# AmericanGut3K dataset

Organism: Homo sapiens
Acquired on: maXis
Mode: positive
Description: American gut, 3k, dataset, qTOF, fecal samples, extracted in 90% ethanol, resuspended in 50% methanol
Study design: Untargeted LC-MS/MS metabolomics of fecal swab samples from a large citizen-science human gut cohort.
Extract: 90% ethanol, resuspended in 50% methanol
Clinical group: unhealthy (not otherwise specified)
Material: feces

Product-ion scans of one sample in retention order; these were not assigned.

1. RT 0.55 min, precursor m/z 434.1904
  129.138=538
  141.101=641
  167.067=564
  169.098=615
  196.144=461
  201.067=1641
  207.051=743
  229.038=487
  231.061=538
  240.095=718
  246.115=974
  254.169=897
  271.066=743
  279.950=590
  298.103=590
  306.112=718
  311.031=872
  315.942=846
  323.164=948
  340.833=615
  343.067=487
  356.211=795
  385.073=641
  392.172=1410
  416.756=487
  419.185=846
  432.152=590
  434.194=10000

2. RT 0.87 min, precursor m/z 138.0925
  124.966=467
  126.044=10000
  135.049=2639
  138.091=8179

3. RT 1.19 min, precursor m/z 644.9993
  137.059=5274
  155.070=6366
  269.002=3092
  306.039=4001
  312.978=4730
  384.914=6185
  402.924=4182
  426.935=4911
  438.066=3820
  440.921=5274
  445.349=4182
  480.710=4001
  501.148=4545
  519.843=3636
  522.001=4545
  569.666=3092
  572.585=3455
  593.035=4182
  620.842=3274
  634.438=2909
  643.237=10000

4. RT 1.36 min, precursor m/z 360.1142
  77.039=1144
  138.065=783
  149.054=873
  165.072=542
  181.084=2350
  193.087=2108
  194.037=994
  195.033=844
  195.088=723
  196.094=1085
  220.105=903
  224.106=10000
  225.116=632
  270.048=964
  278.080=1416
  293.842=994
  303.812=723
  315.357=723
  334.251=753
  338.381=964
  338.901=632
  358.266=632

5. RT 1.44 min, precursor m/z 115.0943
  90.947=7874
  115.095=10000

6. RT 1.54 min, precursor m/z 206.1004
  118.064=1231
  132.082=410
  144.079=1213
  146.060=3601
  159.091=798
  170.062=471
  188.071=10000
  189.075=1534

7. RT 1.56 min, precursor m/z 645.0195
  156.010=3900
  192.054=4744
  237.115=4407
  315.788=5085
  347.958=4578
  397.013=3559
  416.076=2713
  431.651=4067
  432.834=3900
  445.254=3052
  478.745=3220
  488.171=3730
  513.986=5256
  525.138=4915
  536.643=4237
  562.793=4915
  622.021=3559
  624.203=3391
  626.987=5933
  628.904=4915
  643.020=6104
  645.022=10000

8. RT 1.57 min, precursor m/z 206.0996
  118.065=937
  130.066=474
  144.079=658
  146.060=3738
  159.092=805
  188.071=10000
  189.074=1198

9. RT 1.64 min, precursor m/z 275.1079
  138.970=782
  157.099=709
  211.910=611
  216.991=709
  228.887=611
  250.965=856
  255.228=440
  259.115=587
  275.107=10000

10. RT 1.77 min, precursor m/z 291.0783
  115.958=608
  121.028=766
  133.014=1373
  142.959=608
  144.103=518
  159.036=518
  177.048=766
  181.018=630
  195.052=698
  204.004=428
  211.140=743
  221.064=811
  225.067=473
  233.070=540
  242.046=405
  243.041=653
  244.002=608
  250.120=450
  264.906=428
  265.096=540
  280.904=586
  289.053=608
  289.090=10000
  291.082=3738

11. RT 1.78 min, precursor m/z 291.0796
  181.012=583
  194.088=510
  230.026=510
  231.089=1676
  232.084=583
  253.907=656
  286.859=401
  289.088=10000
  291.078=3425

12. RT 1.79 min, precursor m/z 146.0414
  84.959=588
  104.010=386
  106.074=404
  107.947=496
  113.037=1250
  118.939=386
  126.046=2482
  130.080=607
  131.965=423
  133.035=1544
  133.979=570
  135.048=551
  136.956=1323
  142.040=607
  146.043=10000
